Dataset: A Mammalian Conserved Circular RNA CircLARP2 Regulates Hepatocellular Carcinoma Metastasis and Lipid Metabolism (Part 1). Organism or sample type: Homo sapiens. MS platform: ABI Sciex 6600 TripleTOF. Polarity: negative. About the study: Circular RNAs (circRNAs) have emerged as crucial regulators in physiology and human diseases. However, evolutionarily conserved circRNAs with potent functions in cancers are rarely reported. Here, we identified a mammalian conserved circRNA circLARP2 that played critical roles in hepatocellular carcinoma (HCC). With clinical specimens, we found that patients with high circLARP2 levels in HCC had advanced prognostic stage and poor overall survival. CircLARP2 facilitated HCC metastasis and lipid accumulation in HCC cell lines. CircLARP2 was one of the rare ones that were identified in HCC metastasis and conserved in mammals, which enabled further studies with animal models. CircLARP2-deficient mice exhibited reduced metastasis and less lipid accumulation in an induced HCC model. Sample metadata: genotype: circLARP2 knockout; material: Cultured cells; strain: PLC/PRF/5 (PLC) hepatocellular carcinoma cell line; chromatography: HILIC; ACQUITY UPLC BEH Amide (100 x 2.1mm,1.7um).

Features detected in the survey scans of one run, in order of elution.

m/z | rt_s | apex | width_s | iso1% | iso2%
1737.3555 | 787 | 2.9e5 | 7 | - | -
989.6538 | 787 | 2.9e5 | 10 | - | -
1674.3838 | 787 | 2.7e5 | 8 | 73 | -
1707.3279 | 787 | 2.4e5 | 5 | - | -
1364.8943 | 787 | 1.3e5 | 7 | - | -
232.9320 | 787 | 1.2e5 | 17 | - | -
491.3610 | 787 | 1.0e5 | 30 | - | -
1643.3560 | 789 | 5.9e5 | 6 | 77 | 46
1638.3357 | 789 | 4.6e5 | 6 | 89 | 51
943.6494 | 789 | 1.6e5 | 10 | - | -
1706.3241 | 789 | 1.4e5 | 5 | - | -
1592.3299 | 789 | 1.4e5 | 4 | - | -
734.6334 | 789 | 6.9e5 | 8 | 48 | -
1612.3181 | 789 | 3.1e5 | 5 | 96 | 71
772.5140 | 789 | 2.7e5 | 7 | 55 | -
729.6183 | 789 | 2.6e5 | 7 | 52 | -
849.6642 | 789 | 2.4e5 | 8 | 68 | 44
867.6705 | 789 | 2.2e5 | 7 | - | -
890.5923 | 789 | 2.2e5 | 10 | 53 | -
1711.3400 | 789 | 1.7e5 | 5 | 106 | -
1556.2507 | 789 | 1.4e5 | 5 | 112 | -
848.5787 | 789 | 1.1e5 | 8 | - | -
962.6885 | 789 | 1.0e5 | 8 | - | -
732.6157 | 789 | 1.0e5 | 7 | - | -
390.3754 | 789 | 1.0e5 | 9 | - | -
1030.7449 | 790 | 1.2e6 | 7 | 68 | 22
805.5828 | 790 | 6.0e5 | 59 | - | -
806.6118 | 790 | 2.6e5 | 8 | 78 | -
1373.8477 | 790 | 2.6e5 | 8 | 82 | 73
814.6806 | 790 | 2.1e5 | 5 | - | -
1405.8591 | 790 | 2.0e5 | 8 | 70 | -
1519.8516 | 790 | 1.6e5 | 8 | 87 | -
1474.2665 | 790 | 1.6e5 | 7 | - | -
910.5629 | 790 | 1.0e5 | 7 | - | -
773.6561 | 792 | 1.1e6 | 8 | 55 | 14
964.6356 | 792 | 5.0e5 | 8 | 57 | 15
984.7385 | 792 | 4.2e5 | 7 | 70 | -
996.6723 | 792 | 2.5e5 | 9 | - | -
792.5928 | 792 | 2.4e5 | 8 | 59 | -
959.6229 | 792 | 1.9e5 | 6 | - | -
1617.3356 | 792 | 1.8e5 | 6 | - | -
1098.7323 | 792 | 1.4e5 | 7 | - | -
700.6123 | 792 | 1.4e5 | 7 | - | -
1057.6399 | 792 | 1.4e5 | 12 | - | -
364.3597 | 792 | 1.1e5 | 5 | - | -
917.6512 | 792 | 1.1e5 | 9 | - | -
766.5420 | 792 | 1.1e5 | 39 | - | -
886.6163 | 792 | 1.0e5 | 8 | - | -
401.0791 | 792 | 9.6e4 | 56 | - | -
880.6917 | 793 | 2.4e5 | 9 | 58 | -
654.6067 | 793 | 2.2e5 | 7 | - | -
823.6495 | 793 | 1.6e5 | 8 | - | -
963.6376 | 793 | 1.4e5 | 6 | - | -
1032.6242 | 793 | 1.2e5 | 5 | - | -
701.6152 | 793 | 1.1e5 | 5 | - | -
1467.8334 | 793 | 1.1e5 | 7 | 117 | -
1341.8834 | 793 | 1.0e5 | 5 | - | -
936.6727 | 793 | 9.7e4 | 8 | 75 | -
732.5791 | 794 | 6.8e5 | 7 | 45 | -
670.6017 | 794 | 2.9e5 | 7 | 40 | -
703.6018 | 794 | 1.3e5 | 6 | - | -
1037.6419 | 794 | 1.2e5 | 5 | - | -
745.5959 | 794 | 1.0e5 | 18 | - | -
892.6070 | 794 | 1.0e5 | 7 | - | -
866.5921 | 795 | 5.7e5 | 8 | 50 | -
1007.6702 | 795 | 3.5e5 | 8 | 58 | -
969.6543 | 795 | 2.9e5 | 8 | 69 | -
708.6174 | 795 | 2.4e5 | 4 | - | -
994.7029 | 795 | 2.3e5 | 4 | - | -
657.5634 | 795 | 1.7e5 | 5 | - | -
934.5802 | 795 | 1.3e5 | 8 | 58 | -
988.6650 | 795 | 1.3e5 | 9 | - | -
1134.6872 | 795 | 1.2e5 | 4 | 67 | -
1075.6566 | 795 | 1.0e5 | 6 | - | -
1036.7554 | 796 | 1.2e6 | 7 | 63 | 26
1072.7163 | 796 | 1.2e6 | 7 | 71 | 28
811.6736 | 796 | 9.3e5 | 8 | 56 | -
890.6674 | 796 | 6.7e5 | 9 | 67 | 17
990.7508 | 796 | 3.9e5 | 7 | 59 | -
1140.7031 | 796 | 2.7e5 | 6 | 88 | -
1104.7431 | 796 | 2.6e5 | 5 | 52 | -
1001.6528 | 796 | 1.4e5 | 7 | 65 | -
1156.6692 | 796 | 1.2e5 | 4 | - | -
1027.7156 | 796 | 1.0e5 | 4 | - | -
1021.7194 | 796 | 1.0e5 | 6 | - | -
900.6737 | 797 | 1.1e6 | 12 | - | -
1247.8406 | 797 | 6.3e5 | 7 | 75 | 33
1201.8360 | 797 | 2.3e5 | 7 | 79 | 39
885.7109 | 797 | 1.9e5 | 9 | 55 | -
789.6147 | 797 | 1.2e5 | 6 | - | -
1315.8270 | 797 | 1.2e5 | 5 | 92 | -
697.5445 | 797 | 1.1e5 | 11 | - | -
980.6195 | 797 | 1.1e5 | 17 | - | -
794.6099 | 797 | 1.1e5 | 10 | - | -
694.6014 | 797 | 9.6e4 | 9 | - | -
912.6308 | 798 | 3.6e5 | 16 | - | -
836.5839 | 798 | 2.1e5 | 11 | 55 | -
856.6323 | 798 | 1.2e5 | 11 | - | -
877.7056 | 799 | 5.7e5 | 10 | 60 | 19
784.6248 | 799 | 3.4e5 | 11 | - | -
1673.3732 | 799 | 1.8e5 | 6 | - | -
861.6423 | 799 | 1.4e5 | 9 | - | -
997.6288 | 799 | 1.4e5 | 11 | - | -
810.6402 | 799 | 1.3e5 | 10 | - | -
1655.3556 | 799 | 1.3e5 | 6 | 119 | 64
1646.3570 | 800 | 8.2e5 | 6 | 103 | 59
975.6370 | 800 | 6.9e5 | 11 | 56 | 25
874.6571 | 800 | 6.1e5 | 18 | 54 | 17
894.6621 | 800 | 4.4e5 | 10 | 61 | -
1049.6422 | 800 | 4.2e5 | 10 | 58 | -
959.6604 | 800 | 2.1e5 | 10 | 69 | -
846.1324 | 800 | 1.9e5 | 11 | - | -
858.6268 | 800 | 1.8e5 | 13 | 38 | -
845.2454 | 800 | 1.4e5 | 10 | - | -
835.6503 | 801 | 8.2e5 | 10 | 42 | 36
1043.6257 | 801 | 3.8e5 | 11 | 52 | 14
1714.3424 | 801 | 3.6e5 | 7 | 111 | 54
862.6687 | 801 | 3.5e5 | 11 | 58 | 33
903.6384 | 801 | 3.3e5 | 8 | 56 | 38
898.5980 | 801 | 2.0e5 | 6 | 57 | 34
1782.3284 | 801 | 1.7e5 | 5 | 74 | -
1168.7999 | 801 | 1.5e5 | 6 | 81 | -
971.6234 | 801 | 1.4e5 | 10 | 63 | 45
1645.3270 | 801 | 1.2e5 | 8 | - | -
929.6412 | 802 | 2.2e5 | 11 | 92 | -
1111.6121 | 802 | 1.7e5 | 11 | 56 | -
1351.7829 | 802 | 1.7e5 | 8 | 71 | 44
806.6153 | 802 | 1.6e5 | 4 | - | -
714.6288 | 802 | 1.5e5 | 8 | 45 | -
998.6351 | 802 | 1.2e5 | 11 | - | -
990.6020 | 802 | 1.1e5 | 8 | - | -
1425.7871 | 802 | 1.0e5 | 8 | 89 | -
1357.7998 | 803 | 5.0e5 | 8 | 77 | 29
1211.7958 | 803 | 4.9e5 | 9 | 72 | 59
1243.8055 | 803 | 2.4e5 | 8 | 78 | 32
716.6232 | 803 | 2.1e5 | 10 | - | -
1305.7812 | 803 | 1.9e5 | 8 | 81 | -
1117.6286 | 803 | 1.4e5 | 10 | 46 | -
1373.7685 | 803 | 1.3e5 | 6 | 54 | -
1274.8008 | 804 | 3.2e5 | 6 | 67 | 31
1160.8072 | 804 | 2.0e5 | 6 | 93 | -
1238.8178 | 804 | 1.8e5 | 10 | 68 | -
813.6688 | 804 | 1.7e5 | 6 | - | -
1279.7830 | 804 | 1.7e5 | 8 | 53 | 61
780.5942 | 805 | 7.9e5 | 9 | 57 | -
620.6008 | 805 | 4.2e5 | 7 | 57 | -
656.5790 | 805 | 3.6e5 | 6 | - | -
888.6318 | 805 | 2.4e5 | 12 | 40 | -
734.5939 | 805 | 2.4e5 | 6 | 56 | -
871.6576 | 805 | 1.7e5 | 12 | - | -
792.6136 | 805 | 9.7e4 | 15 | - | -
696.6177 | 806 | 6.8e5 | 6 | 52 | 12
683.5978 | 806 | 3.0e5 | 6 | 28 | -
760.6255 | 806 | 1.5e5 | 10 | 60 | -
728.6435 | 806 | 1.4e5 | 5 | 65 | -
650.6110 | 806 | 1.4e5 | 6 | 56 | -
230.9562 | 806 | 1.2e5 | 50 | - | -
810.6855 | 807 | 8.4e5 | 8 | 52 | 11
657.5816 | 807 | 5.5e5 | 6 | 40 | -
1397.8945 | 807 | 2.4e5 | 8 | - | -
873.6779 | 808 | 8.8e5 | 17 | - | -
924.6777 | 808 | 5.7e5 | 8 | - | -
594.5850 | 808 | 5.5e5 | 7 | 43 | -
1197.7888 | 808 | 5.4e5 | 8 | 74 | 28
1202.7797 | 808 | 5.3e5 | 8 | 82 | 29
1310.7562 | 808 | 5.2e5 | 8 | 63 | 34
1384.7607 | 808 | 4.9e5 | 9 | 66 | 34
630.5621 | 808 | 4.8e5 | 7 | 32 | 30
1264.7563 | 808 | 4.7e5 | 8 | 90 | 50
1238.7571 | 808 | 4.3e5 | 9 | 68 | 58
926.6845 | 808 | 2.7e5 | 13 | - | -
708.5774 | 808 | 2.3e5 | 7 | 52 | -
1378.7451 | 808 | 2.0e5 | 8 | 87 | 36
875.6941 | 808 | 2.0e5 | 11 | 55 | -
1400.7265 | 808 | 1.7e5 | 9 | 78 | 45
948.7119 | 808 | 1.4e5 | 10 | 72 | -
1338.7532 | 808 | 1.3e5 | 8 | 82 | -
1232.7615 | 808 | 1.0e5 | 5 | - | -
206.9728 | 810 | 9.3e5 | 61 | - | -
1332.7393 | 810 | 4.0e5 | 8 | 75 | -
1270.7680 | 810 | 2.3e5 | 9 | 75 | -
988.7021 | 810 | 2.1e5 | 9 | 68 | 28
627.5627 | 810 | 2.1e5 | 5 | - | -
890.6992 | 810 | 2.1e5 | 5 | - | -
654.5840 | 810 | 2.1e5 | 5 | 31 | -
844.6880 | 810 | 1.8e5 | 5 | - | -
1306.7415 | 810 | 1.6e5 | 9 | 80 | -
893.6718 | 810 | 1.4e5 | 5 | - | -
1233.7048 | 810 | 1.2e5 | 7 | 77 | -
705.5781 | 810 | 1.0e5 | 5 | - | -
727.6238 | 811 | 4.2e5 | 7 | 42 | -
778.6213 | 811 | 4.0e5 | 6 | 50 | -
822.6503 | 811 | 2.6e5 | 13 | 32 | -
256.9558 | 811 | 2.3e5 | 37 | - | -
848.6208 | 811 | 2.2e5 | 7 | - | -
1034.7400 | 811 | 2.2e5 | 6 | - | -
1452.7503 | 811 | 1.3e5 | 8 | 89 | -
806.5847 | 811 | 1.1e5 | 10 | - | -
1218.7488 | 811 | 1.1e5 | 7 | - | -
922.6963 | 812 | 7.7e5 | 12 | 68 | -
784.6703 | 812 | 7.1e5 | 6 | - | -
914.6494 | 812 | 6.8e5 | 8 | 56 | 14
700.6048 | 812 | 6.3e5 | 7 | 57 | 38
898.6615 | 812 | 3.8e5 | 5 | 58 | -
1385.8918 | 812 | 3.3e5 | 7 | 82 | 34
786.6426 | 812 | 2.5e5 | 10 | 53 | 24
754.6587 | 812 | 2.0e5 | 6 | 50 | -
1453.8796 | 812 | 1.0e5 | 9 | 102 | -
1339.8864 | 812 | 1.0e5 | 4 | 51 | -
746.5950 | 813 | 7.9e5 | 8 | 45 | 13
722.6340 | 813 | 3.7e5 | 8 | 45 | -
760.5146 | 813 | 2.8e5 | 9 | 43 | -
982.6381 | 813 | 2.8e5 | 9 | 44 | -
964.6602 | 813 | 2.0e5 | 10 | 57 | 48
1050.6283 | 813 | 1.2e5 | 6 | - | -
962.6899 | 814 | 5.1e5 | 8 | 69 | -
304.9151 | 814 | 4.3e5 | 14 | - | -
792.5829 | 814 | 1.7e5 | 8 | 68 | -
311.1697 | 814 | 1.7e5 | 30 | - | -
226.9664 | 814 | 1.6e5 | 22 | - | -
294.9543 | 814 | 1.3e5 | 12 | - | -
242.9441 | 815 | 1.1e6 | 15 | - | -
248.9613 | 815 | 8.2e5 | 11 | - | -
684.6179 | 815 | 7.9e5 | 9 | 42 | 12
203.0603 | 815 | 3.2e5 | 17 | - | -
660.5962 | 815 | 3.1e5 | 7 | 52 | -
384.9367 | 815 | 2.8e5 | 9 | - | -
938.6926 | 815 | 2.3e5 | 9 | - | -
717.6183 | 815 | 1.6e5 | 9 | 51 | -
325.1854 | 815 | 1.3e5 | 51 | - | -
514.8948 | 815 | 1.2e5 | 11 | - | -
238.9322 | 815 | 1.1e5 | 11 | - | -
306.9201 | 815 | 1.0e5 | 11 | - | -
300.9032 | 815 | 9.7e4 | 8 | - | -
310.9321 | 816 | 6.6e5 | 11 | - | -
316.9489 | 816 | 5.6e5 | 11 | - | -
822.6874 | 816 | 4.6e5 | 6 | 50 | 16
936.6791 | 816 | 3.7e5 | 6 | 58 | -
1006.7448 | 816 | 3.7e5 | 7 | 57 | -
812.6210 | 816 | 3.6e5 | 8 | 59 | -
960.5572 | 816 | 3.3e5 | 9 | 51 | -
898.6929 | 816 | 2.8e5 | 17 | 45 | -
638.6135 | 816 | 2.7e5 | 7 | 48 | -
265.1487 | 816 | 2.3e5 | 28 | - | -
940.6639 | 816 | 2.1e5 | 12 | 43 | -
446.9073 | 816 | 1.8e5 | 10 | - | -
674.5886 | 816 | 1.7e5 | 8 | 41 | -
900.7177 | 816 | 1.5e5 | 8 | 62 | -
452.9245 | 816 | 1.4e5 | 7 | - | -
872.5713 | 816 | 1.3e5 | 15 | 54 | -
1022.5271 | 816 | 1.3e5 | 7 | 49 | -
691.5550 | 816 | 1.3e5 | 7 | 45 | -
372.9029 | 816 | 1.2e5 | 10 | - | -
1074.7313 | 816 | 1.2e5 | 4 | - | -
288.9375 | 816 | 1.2e5 | 14 | - | -
218.9826 | 816 | 1.1e5 | 13 | - | -
379.2699 | 816 | 1.1e5 | 35 | - | -
339.2011 | 816 | 1.1e5 | 37 | - | -
880.6070 | 816 | 1.0e5 | 10 | - | -
882.5396 | 816 | 1.0e5 | 5 | 57 | -
730.5787 | 817 | 8.2e5 | 9 | 54 | -
892.5693 | 817 | 6.4e5 | 9 | 55 | 13
378.9197 | 817 | 4.4e5 | 11 | - | -
850.5974 | 817 | 3.1e5 | 17 | 57 | -
708.6179 | 817 | 3.0e5 | 10 | 63 | -
886.5525 | 817 | 2.7e5 | 10 | 51 | -
662.6123 | 817 | 2.5e5 | 9 | 52 | -
954.5409 | 817 | 2.2e5 | 9 | 49 | 20
934.6547 | 817 | 1.9e5 | 9 | 63 | -
798.5671 | 817 | 1.6e5 | 9 | 61 | -
841.5718 | 817 | 1.5e5 | 6 | - | -
1028.5455 | 817 | 1.5e5 | 6 | 52 | -
960.7399 | 817 | 1.4e5 | 5 | 52 | -
1002.6416 | 817 | 1.3e5 | 9 | 44 | -
802.6137 | 817 | 1.1e5 | 6 | 59 | -
918.5848 | 817 | 1.0e5 | 11 | 53 | -
1004.6655 | 817 | 1.0e5 | 10 | 71 | -
866.6681 | 818 | 1.2e6 | 10 | 55 | -
606.5854 | 818 | 1.1e6 | 8 | 43 | 9
720.5792 | 818 | 3.9e5 | 6 | 45 | -
786.6050 | 818 | 3.0e5 | 10 | 52 | -
814.5529 | 818 | 2.0e5 | 9 | 62 | 35
646.6164 | 818 | 1.4e5 | 11 | 45 | -
634.5808 | 818 | 1.4e5 | 8 | 55 | -
1465.8817 | 818 | 1.3e5 | 6 | 90 | -
620.6012 | 818 | 1.0e5 | 9 | - | -
623.5286 | 818 | 1.0e5 | 9 | - | -
692.6225 | 819 | 8.5e5 | 14 | 54 | 15
1397.8938 | 819 | 3.0e5 | 9 | 88 | 43
892.6849 | 819 | 2.3e5 | 11 | 60 | -
776.5477 | 819 | 2.1e5 | 61 | - | -
1180.7349 | 819 | 1.8e5 | 6 | 92 | -
836.6232 | 819 | 1.6e5 | 5 | - | -
1554.2707 | 819 | 1.5e5 | 5 | 78 | 56
1046.6401 | 819 | 1.2e5 | 5 | - | -
1165.7712 | 819 | 1.1e5 | 12 | 86 | -
766.5708 | 819 | 1.0e5 | 4 | - | -
806.6117 | 820 | 1.2e6 | 7 | 53 | -
998.7552 | 820 | 1.1e6 | 7 | 58 | 21
1112.7485 | 820 | 8.2e5 | 6 | 66 | 30
942.6904 | 820 | 6.5e5 | 6 | 61 | 18
978.6510 | 820 | 5.9e5 | 5 | 50 | 17
864.6727 | 820 | 4.8e5 | 7 | 53 | -
956.6605 | 820 | 4.5e5 | 9 | 62 | 31
682.6002 | 820 | 4.4e5 | 9 | 66 | -
1235.8404 | 820 | 2.6e5 | 7 | 64 | 27
1034.7319 | 820 | 1.8e5 | 8 | - | -
694.5956 | 820 | 1.7e5 | 5 | - | -
1024.6474 | 820 | 1.3e5 | 6 | 69 | 82
704.6230 | 821 | 8.7e5 | 7 | 49 | 14
636.5959 | 821 | 4.1e5 | 7 | 49 | -
891.6825 | 821 | 2.2e5 | 18 | - | -
658.6168 | 821 | 1.3e5 | 6 | - | -
881.6881 | 821 | 1.3e5 | 5 | 68 | -
1189.8339 | 821 | 1.3e5 | 6 | - | -
816.6530 | 821 | 1.1e5 | 9 | - | -
1216.6911 | 822 | 1.9e5 | 5 | - | -
787.6736 | 822 | 1.9e5 | 8 | 45 | -
668.6208 | 822 | 1.9e5 | 6 | - | -
1177.8339 | 822 | 1.7e5 | 8 | 71 | -
1191.7858 | 822 | 1.5e5 | 17 | 64 | -
1238.6763 | 822 | 1.4e5 | 5 | - | -
714.6281 | 822 | 1.4e5 | 6 | - | -
1056.6951 | 822 | 1.3e5 | 4 | - | -
1118.6590 | 822 | 1.1e5 | 5 | - | -
934.6960 | 822 | 9.7e4 | 5 | - | -
1040.7262 | 823 | 8.8e5 | 5 | 62 | 23
1102.7014 | 823 | 8.6e5 | 6 | 69 | 34
982.6769 | 823 | 8.4e5 | 8 | 56 | 21
231.9321 | 823 | 7.3e5 | 56 | - | -
1035.7351 | 823 | 6.2e5 | 7 | 69 | 31
1223.8393 | 823 | 4.2e5 | 6 | 60 | 36
1170.6876 | 823 | 4.0e5 | 5 | 89 | -
1076.7051 | 823 | 3.5e5 | 5 | 65 | 64
1222.7072 | 823 | 3.1e5 | 5 | 61 | -
1108.7114 | 823 | 2.4e5 | 7 | 77 | -
1050.6644 | 823 | 2.1e5 | 6 | 58 | -
1021.6896 | 823 | 2.0e5 | 5 | 67 | -
236.1057 | 823 | 1.9e5 | 122 | - | -
1062.7695 | 823 | 1.6e5 | 5 | - | -
1757.3577 | 823 | 1.5e5 | 5 | 96 | -
1730.3422 | 823 | 1.3e5 | 4 | 115 | 83
953.6979 | 825 | 1.0e6 | 6 | 55 | 17
632.6010 | 825 | 8.6e5 | 6 | - | -
862.6572 | 825 | 8.0e5 | 8 | 54 | -
1148.7034 | 825 | 6.3e5 | 6 | 82 | 29
854.6686 | 825 | 6.2e5 | 9 | 47 | -
1018.1463 | 825 | 3.1e5 | 6 | - | -
732.5924 | 825 | 2.1e5 | 8 | 47 | -
904.6603 | 825 | 1.5e5 | 5 | 58 | -
255.2335 | 825 | 1.3e5 | 5 | - | -
1070.7108 | 825 | 1.2e5 | 5 | - | -
221.1550 | 825 | 1.1e5 | 19 | - | -
940.7057 | 826 | 1.2e6 | 9 | 65 | -
825.6888 | 826 | 1.1e6 | 7 | 51 | 19
1194.8145 | 826 | 4.5e5 | 6 | - | -
759.6089 | 826 | 3.9e5 | 16 | - | -
884.6802 | 827 | 1.6e5 | 8 | - | -
1729.3793 | 828 | 3.4e5 | 10 | 94 | 62
1754.9163 | 828 | 2.7e5 | 5 | - | -
667.5544 | 828 | 2.6e5 | 14 | 63 | -
858.6670 | 828 | 2.5e5 | 9 | - | -
1182.8121 | 829 | 7.6e5 | 8 | 64 | 23
1456.2342 | 829 | 5.4e5 | 7 | 120 | 58
1700.4026 | 829 | 3.3e5 | 6 | 134 | 81
1755.4112 | 829 | 2.6e5 | 7 | 87 | -
829.6565 | 829 | 1.6e5 | 11 | - | -
1597.3044 | 830 | 2.5e5 | 5 | 121 | -
964.7042 | 830 | 2.4e5 | 14 | - | -
860.2324 | 831 | 6.4e5 | 9 | 34 | -
860.1357 | 831 | 6.1e5 | 10 | 57 | -
973.6760 | 831 | 4.8e5 | 11 | 54 | -
1482.2472 | 831 | 3.5e5 | 7 | 89 | 64
1703.3708 | 831 | 2.8e5 | 8 | 87 | 65
215.0506 | 831 | 1.2e5 | 8 | - | -
799.2516 | 831 | 1.0e5 | 9 | - | -
1674.8909 | 832 | 7.4e5 | 6 | 70 | -
874.6362 | 832 | 4.1e5 | 8 | 42 | -
1664.3612 | 832 | 2.1e5 | 7 | 87 | -
903.7193 | 832 | 1.4e5 | 11 | - | -
860.1860 | 833 | 3.6e5 | 12 | - | -
693.5693 | 833 | 3.0e5 | 7 | 47 | -
938.6879 | 833 | 2.9e5 | 8 | 79 | -
943.6590 | 834 | 4.3e5 | 16 | 79 | -
864.7099 | 834 | 2.2e5 | 10 | - | -
1004.6200 | 834 | 2.1e5 | 13 | 95 | -
975.6715 | 834 | 2.0e5 | 9 | - | -
1508.2633 | 834 | 1.3e5 | 6 | 134 | -
824.6235 | 834 | 1.2e5 | 6 | - | -
728.6018 | 834 | 1.1e5 | 10 | - | -
850.6707 | 835 | 7.2e5 | 16 | - | -
851.6646 | 835 | 6.4e5 | 16 | 40 | -
728.6437 | 835 | 5.5e5 | 6 | 45 | -
835.6662 | 835 | 1.3e5 | 9 | - | -
872.6858 | 836 | 1.0e6 | 7 | 59 | 18
876.6859 | 836 | 6.5e5 | 16 | 49 | -
827.6853 | 836 | 3.2e5 | 6 | - | -
1041.6599 | 836 | 1.9e5 | 6 | 48 | 42
808.6241 | 836 | 1.5e5 | 6 | - | -
784.6260 | 837 | 5.8e5 | 8 | 56 | 18
